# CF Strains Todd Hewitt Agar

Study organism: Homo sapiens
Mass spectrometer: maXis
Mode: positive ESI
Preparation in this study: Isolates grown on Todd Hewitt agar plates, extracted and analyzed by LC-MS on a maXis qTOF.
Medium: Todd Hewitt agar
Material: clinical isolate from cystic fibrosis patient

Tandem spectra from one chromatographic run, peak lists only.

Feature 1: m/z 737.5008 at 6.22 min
{"moz": [737.503, 577.338, 565.534, 481.330, 480.325, 463.131, 457.675, 437.194, 434.517, 362.795, 360.166, 331.111, 291.218, 269.076, 262.085, 177.117, 157.129, 86.098],
 "y": [100, 13, 14, 14, 13, 14, 14, 41, 16, 14, 14, 13, 11, 13, 15, 16, 14, 14]}

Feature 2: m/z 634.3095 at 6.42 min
{"moz": [381.210, 340.291, 339.289, 338.162, 338.106, 337.107, 320.184, 308.291, 296.027, 296.004, 257.006, 201.166, 177.164, 173.024, 125.096, 123.112, 101.059, 95.087],
 "y": [9, 30, 100, 9, 21, 60, 27, 8, 9, 10, 9, 8, 8, 8, 8, 8, 9, 9]}

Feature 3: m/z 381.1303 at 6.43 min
{"moz": [381.127, 319.338, 273.020, 252.914, 219.172, 210.954, 210.100, 203.145, 202.107, 177.014, 176.953, 167.022, 149.060, 139.113, 134.999, 123.083, 105.032, 95.083],
 "y": [100, 10, 13, 9, 21, 9, 10, 10, 9, 11, 9, 12, 13, 10, 10, 10, 11, 10]}

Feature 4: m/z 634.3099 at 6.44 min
{"moz": [476.566, 340.289, 339.290, 338.107, 337.103, 321.247, 320.178, 307.137, 266.256, 263.129, 236.096, 216.063, 183.144, 149.130, 140.074, 135.120, 129.101, 124.080],
 "y": [13, 48, 100, 15, 89, 12, 44, 14, 12, 18, 15, 12, 12, 14, 13, 12, 15, 14]}

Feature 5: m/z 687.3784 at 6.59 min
{"moz": [595.325, 413.255, 411.199, 410.194, 409.190, 408.144, 389.667, 353.163, 336.157, 335.266, 335.155, 323.157, 317.140, 289.318, 274.971, 270.134, 244.012, 239.057],
 "y": [7, 5, 13, 37, 100, 5, 6, 38, 6, 5, 20, 7, 14, 6, 6, 6, 6, 6]}

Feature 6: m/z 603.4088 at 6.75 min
{"moz": [603.411, 561.376, 521.329, 510.183, 389.209, 371.167, 352.175, 331.189, 326.182, 324.124, 323.122, 299.163, 274.148, 258.123, 211.093, 176.045, 170.085, 132.102],
 "y": [100, 7, 6, 6, 6, 7, 7, 6, 6, 8, 10, 10, 6, 6, 6, 6, 6, 5]}

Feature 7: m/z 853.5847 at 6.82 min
{"moz": [853.583, 591.307, 577.519, 559.268, 551.497, 529.242, 407.807, 351.271, 320.170, 300.167, 299.162, 292.220, 235.035, 202.109, 175.133, 168.107, 118.095, 117.095],
 "y": [100, 8, 8, 8, 13, 16, 9, 10, 9, 10, 11, 9, 9, 10, 9, 11, 10, 9]}

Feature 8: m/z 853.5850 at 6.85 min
{"moz": [853.584, 849.634, 783.213, 760.931, 606.241, 588.049, 484.353, 321.994, 291.225, 266.143, 235.242, 233.175, 209.164, 178.126, 158.914, 143.080, 118.093, 117.088],
 "y": [100, 9, 10, 10, 9, 8, 11, 9, 9, 10, 9, 11, 10, 10, 8, 9, 9, 15]}

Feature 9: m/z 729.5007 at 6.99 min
{"moz": [590.466, 427.242, 400.222, 379.210, 378.249, 378.192, 377.248, 377.188, 376.293, 376.243, 375.155, 335.291, 266.061, 243.137, 196.059, 137.134, 131.862, 128.118],
 "y": [3, 4, 4, 18, 6, 3, 28, 5, 5, 100, 3, 4, 4, 5, 4, 3, 3, 4]}

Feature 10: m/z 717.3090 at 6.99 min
{"moz": [717.311, 659.303, 657.284, 625.539, 578.515, 577.517, 417.210, 406.214, 376.244, 366.139, 365.134, 362.222, 362.194, 320.198, 276.183, 275.179, 183.114, 151.096],
 "y": [48, 17, 32, 16, 23, 27, 18, 26, 33, 39, 100, 17, 22, 15, 15, 31, 17, 21]}

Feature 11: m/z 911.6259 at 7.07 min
{"moz": [911.626, 829.960, 749.104, 734.179, 638.870, 611.243, 565.264, 560.275, 531.302, 528.218, 487.288, 448.884, 349.256, 319.185, 267.158, 235.181, 117.094, 115.075],
 "y": [100, 13, 11, 15, 12, 12, 12, 11, 13, 11, 13, 11, 11, 12, 12, 13, 14, 11]}

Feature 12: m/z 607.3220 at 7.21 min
{"moz": [605.419, 553.218, 545.277, 431.200, 428.040, 376.215, 365.138, 317.154, 316.161, 315.157, 305.078, 293.174, 290.964, 259.091, 230.199, 209.095, 188.010, 120.078],
 "y": [7, 8, 7, 8, 7, 7, 16, 12, 17, 100, 8, 13, 7, 8, 8, 8, 8, 7]}

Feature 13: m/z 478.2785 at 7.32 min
{"moz": [478.277, 476.355, 463.496, 423.214, 422.216, 383.255, 293.173, 252.128, 243.131, 223.113, 222.111, 208.137, 187.060, 185.086, 177.085, 151.133, 150.081, 149.131],
 "y": [100, 15, 17, 22, 33, 16, 21, 14, 16, 20, 27, 14, 17, 15, 14, 15, 15, 14]}

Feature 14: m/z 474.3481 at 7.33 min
{"moz": [416.217, 339.209, 309.225, 309.127, 267.153, 252.188, 239.048, 222.111, 221.113, 157.125, 145.085, 117.094, 115.078, 99.079, 97.067, 89.008, 87.046, 79.062],
 "y": [59, 70, 74, 66, 57, 61, 62, 60, 100, 64, 57, 73, 65, 55, 58, 70, 63, 79]}

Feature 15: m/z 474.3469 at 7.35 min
{"moz": [406.704, 398.110, 310.204, 302.175, 301.119, 298.053, 279.154, 255.135, 233.173, 219.101, 199.132, 177.096, 169.085, 137.110, 116.082, 115.077, 108.085, 101.095],
 "y": [40, 34, 36, 31, 32, 32, 38, 38, 42, 30, 34, 36, 34, 40, 35, 31, 100, 39]}

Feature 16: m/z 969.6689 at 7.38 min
{"moz": [969.672, 948.691, 762.434, 642.352, 573.271, 549.104, 547.294, 537.059, 513.114, 449.222, 380.241, 327.943, 252.974, 176.133, 175.130, 118.100, 117.090, 115.075],
 "y": [100, 12, 9, 9, 11, 9, 10, 9, 13, 10, 11, 11, 10, 18, 17, 15, 29, 12]}

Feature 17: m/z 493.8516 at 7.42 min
{"moz": [492.285, 447.292, 434.296, 429.312, 420.734, 389.256, 363.178, 322.162, 320.163, 313.196, 276.156, 233.181, 217.125, 202.118, 175.136, 118.089, 117.095, 115.073],
 "y": [35, 42, 59, 36, 40, 43, 60, 98, 51, 46, 36, 54, 35, 40, 43, 51, 100, 39]}

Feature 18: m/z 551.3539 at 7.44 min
{"moz": [551.354, 493.226, 491.260, 395.232, 392.285, 357.318, 322.136, 310.119, 303.119, 233.113, 191.174, 184.076, 173.105, 156.003, 149.130, 139.080, 120.992, 86.097],
 "y": [100, 9, 12, 9, 10, 10, 9, 10, 9, 10, 10, 12, 10, 9, 12, 9, 9, 12]}

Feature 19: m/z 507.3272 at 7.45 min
{"moz": [507.325, 505.760, 435.226, 381.189, 354.296, 338.118, 283.873, 259.184, 199.091, 188.097, 176.153, 171.062, 164.934, 153.123, 133.088, 130.962, 127.116, 126.052],
 "y": [100, 7, 6, 8, 7, 6, 7, 8, 7, 8, 7, 7, 7, 12, 9, 8, 7, 6]}

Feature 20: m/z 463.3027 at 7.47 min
{"moz": [463.301, 438.462, 377.193, 321.209, 309.098, 295.132, 294.177, 293.172, 269.141, 238.089, 224.128, 199.089, 186.090, 185.086, 167.067, 156.062, 127.034, 122.092],
 "y": [100, 7, 11, 7, 7, 8, 10, 7, 7, 7, 9, 7, 7, 7, 7, 8, 7, 7]}

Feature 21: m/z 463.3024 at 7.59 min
{"moz": [463.303, 460.259, 405.235, 381.205, 377.245, 375.194, 294.118, 280.167, 247.086, 222.931, 199.094, 187.141, 179.112, 173.131, 169.114, 155.081, 133.102, 80.950],
 "y": [100, 18, 13, 15, 14, 14, 16, 17, 14, 15, 13, 13, 14, 13, 15, 13, 14, 15]}

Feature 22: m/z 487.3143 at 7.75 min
{"moz": [375.189, 360.281, 343.225, 291.135, 276.036, 273.119, 257.091, 246.168, 241.976, 225.076, 224.939, 210.115, 210.074, 194.090, 177.088, 135.114, 133.068, 132.104],
 "y": [65, 59, 61, 90, 63, 100, 58, 61, 58, 60, 68, 74, 59, 59, 80, 58, 79, 58]}

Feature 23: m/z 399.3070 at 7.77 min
{"moz": [399.306, 361.875, 338.853, 323.121, 316.269, 296.284, 276.159, 193.056, 170.077, 157.044, 155.092, 149.064, 149.009, 147.078, 123.116, 123.043, 119.085, 79.060],
 "y": [100, 8, 6, 7, 9, 12, 7, 7, 8, 6, 9, 7, 7, 6, 7, 7, 6, 10]}

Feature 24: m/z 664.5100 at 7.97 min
{"moz": [634.351, 548.392, 548.314, 475.270, 379.228, 377.245, 376.245, 337.092, 335.222, 312.259, 311.297, 311.257, 297.131, 217.107, 208.797, 200.130, 172.998, 164.934],
 "y": [7, 8, 13, 8, 8, 46, 100, 10, 8, 16, 8, 33, 8, 10, 8, 9, 8, 7]}

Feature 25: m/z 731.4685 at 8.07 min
{"moz": [592.546, 591.531, 590.521, 589.519, 549.332, 478.234, 419.308, 380.232, 379.241, 378.233, 377.229, 376.242, 343.218, 311.255, 284.842, 277.793, 117.091, 102.101],
 "y": [5, 12, 7, 6, 4, 5, 4, 5, 6, 25, 100, 7, 6, 4, 4, 5, 5, 4]}

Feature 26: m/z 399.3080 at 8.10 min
{"moz": [399.308, 397.236, 379.306, 312.301, 286.112, 285.106, 254.284, 215.085, 193.043, 167.072, 158.906, 157.087, 151.052, 139.075, 125.056, 124.020, 121.063, 105.069],
 "y": [100, 23, 12, 12, 19, 14, 12, 15, 14, 16, 14, 13, 16, 22, 13, 13, 21, 14]}

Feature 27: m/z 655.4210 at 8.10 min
{"moz": [578.380, 466.277, 466.071, 377.228, 333.176, 332.186, 316.154, 309.133, 306.169, 301.141, 277.166, 270.150, 260.172, 259.169, 259.133, 203.110, 159.057, 74.904],
 "y": [9, 9, 9, 21, 9, 10, 11, 10, 19, 14, 10, 9, 22, 100, 10, 14, 10, 9]}

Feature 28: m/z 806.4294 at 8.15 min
{"moz": [806.429, 747.403, 746.408, 686.363, 539.149, 515.305, 403.275, 389.055, 388.174, 331.216, 312.199, 311.157, 308.885, 288.224, 277.178, 246.849, 229.157, 185.035],
 "y": [100, 18, 26, 16, 16, 16, 17, 16, 15, 16, 22, 16, 16, 19, 16, 16, 17, 20]}

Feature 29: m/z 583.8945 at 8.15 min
{"moz": [583.893, 582.394, 505.338, 447.292, 409.294, 389.250, 331.209, 325.700, 311.241, 302.711, 284.078, 244.171, 197.121, 193.131, 186.126, 157.126, 117.093, 115.082],
 "y": [100, 23, 24, 23, 22, 69, 28, 20, 20, 20, 20, 23, 19, 21, 33, 19, 53, 20]}

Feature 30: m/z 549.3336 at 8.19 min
{"moz": [549.335, 547.346, 491.296, 490.284, 448.343, 437.175, 377.152, 334.233, 295.153, 253.143, 235.132, 225.154, 207.137, 186.218, 172.165, 121.105, 110.000, 107.088],
 "y": [100, 22, 18, 20, 17, 18, 19, 15, 64, 35, 92, 16, 25, 16, 18, 18, 15, 24]}

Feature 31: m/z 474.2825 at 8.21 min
{"moz": [474.283, 416.275, 414.264, 364.171, 362.159, 302.134, 280.159, 242.116, 238.145, 221.141, 220.134, 202.122, 193.125, 190.123, 175.111, 157.098, 147.114, 121.067],
 "y": [100, 28, 48, 26, 48, 18, 23, 20, 64, 23, 22, 49, 19, 27, 38, 23, 21, 26]}

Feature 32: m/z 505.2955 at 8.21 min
{"moz": [505.299, 503.287, 503.131, 447.264, 419.207, 354.132, 333.147, 285.134, 267.819, 260.092, 256.140, 239.094, 233.122, 212.122, 205.128, 151.064, 149.145, 128.066],
 "y": [100, 7, 9, 6, 8, 6, 6, 7, 6, 6, 7, 8, 6, 6, 6, 6, 6, 6]}

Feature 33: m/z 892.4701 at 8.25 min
{"moz": [892.472, 832.443, 638.344, 617.374, 594.556, 561.364, 550.317, 484.270, 457.300, 452.236, 445.304, 398.237, 396.280, 365.307, 326.232, 325.281, 313.275, 157.125],
 "y": [100, 26, 13, 15, 19, 20, 13, 14, 25, 15, 14, 23, 14, 13, 14, 14, 14, 19]}

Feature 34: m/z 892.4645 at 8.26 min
{"moz": [892.472, 890.483, 832.452, 795.894, 741.984, 593.540, 517.157, 448.885, 424.243, 422.224, 398.239, 357.048, 336.235, 323.094, 302.113, 301.110, 222.824, 158.989],
 "y": [100, 22, 23, 14, 17, 33, 15, 17, 16, 18, 15, 16, 15, 16, 13, 13, 17, 14]}

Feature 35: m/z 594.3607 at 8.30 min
{"moz": [594.362, 535.345, 534.339, 513.361, 512.356, 452.338, 422.214, 402.236, 383.228, 382.218, 378.223, 341.214, 340.213, 321.129, 301.146, 287.135, 284.148, 85.030],
 "y": [73, 30, 100, 16, 48, 15, 19, 14, 18, 14, 15, 15, 62, 13, 15, 17, 27, 13]}

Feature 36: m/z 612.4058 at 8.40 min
{"moz": [612.400, 609.356, 552.383, 505.340, 447.286, 437.261, 353.261, 326.314, 311.105, 308.149, 291.215, 279.121, 267.120, 244.160, 215.142, 203.131, 175.128, 162.054],
 "y": [100, 10, 7, 7, 6, 6, 9, 6, 9, 8, 5, 5, 5, 5, 5, 5, 7, 5]}

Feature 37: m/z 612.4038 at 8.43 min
{"moz": [612.405, 563.372, 553.381, 552.376, 550.339, 528.602, 448.297, 447.289, 440.249, 389.248, 371.234, 350.161, 334.210, 331.204, 311.298, 175.133, 157.127, 117.092],
 "y": [100, 6, 11, 13, 6, 7, 7, 11, 7, 6, 8, 8, 16, 7, 8, 6, 8, 8]}

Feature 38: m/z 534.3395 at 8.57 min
{"moz": [534.340, 529.091, 479.281, 478.276, 476.300, 423.219, 422.216, 419.234, 363.173, 349.240, 335.218, 278.171, 222.108, 204.101, 203.871, 135.003, 124.162, 103.063],
 "y": [100, 2, 2, 3, 1, 4, 24, 2, 3, 1, 2, 2, 4, 2, 1, 2, 1, 2]}

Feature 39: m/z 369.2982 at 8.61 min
{"moz": [369.297, 340.976, 324.327, 286.018, 268.086, 243.057, 232.097, 231.117, 217.137, 212.140, 200.110, 184.192, 183.190, 165.087, 137.095, 96.092, 91.067, 86.100],
 "y": [100, 6, 13, 5, 5, 6, 6, 7, 5, 5, 6, 5, 5, 5, 6, 6, 6, 7]}

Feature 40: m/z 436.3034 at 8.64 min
{"moz": [436.301, 324.178, 323.905, 310.193, 299.259, 253.189, 214.052, 207.014, 189.012, 182.056, 161.084, 148.115, 147.115, 134.109, 129.105, 112.851, 110.108, 94.062],
 "y": [100, 49, 11, 9, 13, 9, 10, 9, 9, 8, 13, 8, 11, 10, 8, 9, 9, 10]}

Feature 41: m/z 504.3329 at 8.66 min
{"moz": [504.328, 502.313, 436.305, 392.200, 390.195, 335.266, 276.115, 253.139, 236.124, 223.141, 208.138, 203.069, 198.085, 197.078, 181.121, 179.072, 172.982, 153.091],
 "y": [100, 8, 8, 30, 9, 9, 9, 8, 17, 18, 11, 11, 12, 20, 14, 15, 11, 10]}

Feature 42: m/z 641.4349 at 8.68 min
{"moz": [641.435, 639.421, 638.387, 622.420, 505.407, 505.330, 447.296, 389.253, 360.248, 331.224, 258.164, 242.285, 233.173, 215.140, 186.123, 175.130, 157.102, 117.091],
 "y": [100, 16, 13, 13, 14, 25, 25, 20, 10, 20, 10, 20, 19, 17, 25, 19, 18, 21]}

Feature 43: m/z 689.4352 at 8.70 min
{"moz": [689.432, 685.455, 630.415, 629.414, 608.440, 607.428, 569.384, 551.502, 517.290, 495.312, 436.290, 435.284, 361.211, 339.172, 295.168, 283.116, 265.108, 239.236],
 "y": [77, 12, 41, 100, 31, 61, 13, 21, 12, 28, 21, 27, 14, 17, 23, 15, 20, 17]}

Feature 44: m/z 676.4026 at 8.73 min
{"moz": [676.401, 674.374, 620.354, 618.392, 617.381, 616.378, 615.389, 556.355, 504.336, 324.180, 309.128, 307.178, 306.171, 288.159, 260.165, 215.144, 133.088, 95.087],
 "y": [100, 7, 5, 9, 11, 33, 5, 6, 5, 10, 8, 7, 32, 9, 19, 6, 6, 5]}

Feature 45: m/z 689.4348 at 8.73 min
{"moz": [689.435, 631.424, 630.414, 629.516, 629.416, 609.434, 608.433, 607.429, 551.505, 547.432, 517.294, 501.250, 477.298, 435.283, 297.179, 295.159, 237.113, 175.133],
 "y": [100, 28, 62, 14, 91, 15, 32, 36, 36, 17, 18, 17, 13, 36, 14, 19, 14, 13]}

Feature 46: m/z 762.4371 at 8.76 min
{"moz": [762.438, 727.526, 703.433, 506.149, 504.324, 504.102, 435.276, 418.289, 368.314, 333.190, 332.189, 314.180, 302.061, 283.253, 195.002, 185.078, 184.073, 164.015],
 "y": [100, 12, 13, 11, 14, 12, 11, 12, 11, 13, 16, 15, 13, 13, 20, 12, 27, 12]}

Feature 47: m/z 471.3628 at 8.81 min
{"moz": [471.365, 469.321, 469.204, 323.211, 271.147, 265.184, 251.051, 244.143, 243.295, 233.216, 212.081, 203.899, 185.013, 184.891, 159.149, 138.055, 136.054, 132.074],
 "y": [100, 8, 7, 8, 17, 10, 9, 8, 13, 9, 9, 8, 8, 16, 10, 14, 7, 8]}

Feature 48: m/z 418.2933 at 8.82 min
{"moz": [418.293, 416.258, 414.660, 410.304, 362.224, 309.133, 307.172, 306.169, 190.126, 171.152, 162.129, 145.089, 127.074, 122.095, 107.047, 103.053, 97.031, 95.048],
 "y": [100, 3, 4, 3, 3, 3, 9, 22, 3, 3, 3, 3, 3, 3, 3, 3, 3, 3]}

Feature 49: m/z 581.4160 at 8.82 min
{"moz": [497.360, 423.289, 421.256, 410.269, 409.271, 363.265, 325.212, 311.162, 298.165, 289.197, 280.152, 279.203, 262.143, 251.138, 234.149, 232.131, 223.142, 216.142],
 "y": [44, 54, 100, 42, 48, 38, 53, 79, 31, 34, 55, 36, 31, 65, 30, 31, 46, 36]}

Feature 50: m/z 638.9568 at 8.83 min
{"moz": [637.406, 636.408, 505.331, 504.322, 463.239, 447.293, 421.220, 389.251, 252.121, 244.165, 242.283, 233.174, 215.146, 186.118, 177.120, 137.102, 117.092, 115.073],
 "y": [54, 100, 39, 83, 25, 28, 27, 45, 27, 47, 57, 29, 25, 47, 49, 28, 49, 27]}

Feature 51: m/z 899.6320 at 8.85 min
{"moz": [603.396, 507.332, 505.334, 504.435, 504.329, 503.319, 502.315, 499.782, 432.245, 419.304, 339.274, 323.315, 268.144, 265.708, 254.139, 219.124, 195.142, 86.097],
 "y": [4, 4, 24, 4, 100, 8, 19, 3, 3, 3, 3, 4, 4, 4, 3, 3, 3, 3]}

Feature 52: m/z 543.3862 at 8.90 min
{"moz": [543.389, 541.554, 540.350, 418.240, 377.957, 250.854, 242.270, 241.102, 237.134, 225.076, 219.125, 194.124, 193.087, 185.073, 164.937, 155.073, 155.036, 150.979],
 "y": [100, 5, 5, 5, 6, 5, 5, 5, 5, 10, 5, 6, 6, 5, 5, 5, 6, 5]}

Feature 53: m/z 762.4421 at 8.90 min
{"moz": [762.444, 702.424, 642.409, 591.527, 504.108, 430.112, 429.083, 419.293, 418.294, 364.317, 355.069, 341.024, 314.181, 285.010, 252.137, 250.093, 195.003, 184.073],
 "y": [100, 21, 13, 17, 15, 13, 13, 17, 33, 14, 26, 16, 18, 12, 12, 12, 12, 25]}

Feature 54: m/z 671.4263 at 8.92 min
{"moz": [671.427, 611.402, 609.383, 608.431, 555.328, 500.281, 389.254, 388.243, 379.217, 362.216, 361.213, 343.200, 341.182, 333.187, 332.184, 315.207, 288.191, 260.164],
 "y": [100, 12, 11, 11, 11, 13, 21, 39, 14, 24, 63, 11, 11, 11, 57, 16, 27, 12]}

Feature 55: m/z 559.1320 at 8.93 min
{"moz": [559.132, 557.362, 499.366, 413.295, 374.114, 356.068, 353.228, 317.189, 309.202, 301.065, 233.192, 225.063, 223.065, 221.123, 206.128, 205.120, 177.117, 132.102],
 "y": [100, 15, 15, 19, 17, 19, 15, 19, 20, 15, 14, 17, 14, 15, 14, 18, 14, 17]}

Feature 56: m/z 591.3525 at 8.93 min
{"moz": [591.352, 589.362, 588.432, 588.348, 531.327, 530.343, 529.336, 528.331, 475.270, 470.327, 468.312, 416.210, 281.138, 278.138, 260.130, 235.131, 232.137, 217.122],
 "y": [100, 21, 14, 27, 19, 15, 25, 23, 13, 15, 16, 17, 45, 23, 13, 26, 17, 15]}

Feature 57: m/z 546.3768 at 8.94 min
{"moz": [546.378, 544.386, 543.389, 489.317, 438.248, 437.208, 435.257, 434.250, 378.227, 377.194, 336.204, 322.175, 322.128, 276.160, 265.061, 225.075, 181.086, 179.069],
 "y": [100, 19, 33, 9, 9, 12, 14, 50, 14, 11, 10, 12, 12, 26, 11, 12, 9, 10]}

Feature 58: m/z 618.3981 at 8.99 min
{"moz": [618.397, 616.387, 559.381, 558.372, 557.408, 554.338, 540.000, 507.271, 506.278, 405.228, 391.283, 365.194, 306.172, 305.174, 294.133, 293.169, 252.130, 210.079],
 "y": [100, 27, 15, 27, 9, 9, 11, 12, 23, 9, 22, 53, 11, 19, 18, 10, 9, 14]}

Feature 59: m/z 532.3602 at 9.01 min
{"moz": [532.359, 530.412, 529.409, 476.308, 475.300, 425.215, 421.236, 420.234, 402.226, 308.109, 290.097, 284.010, 278.228, 230.111, 227.089, 182.142, 177.088, 146.051],
 "y": [100, 8, 15, 5, 12, 4, 13, 42, 5, 11, 13, 4, 5, 4, 5, 5, 7, 5]}

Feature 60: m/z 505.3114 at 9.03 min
{"moz": [505.314, 503.403, 503.307, 502.346, 502.299, 442.280, 434.218, 393.188, 392.264, 335.191, 330.168, 317.179, 238.113, 237.110, 209.120, 189.115, 165.087, 107.089],
 "y": [100, 14, 10, 12, 14, 20, 10, 11, 9, 13, 9, 12, 20, 56, 18, 9, 9, 9]}
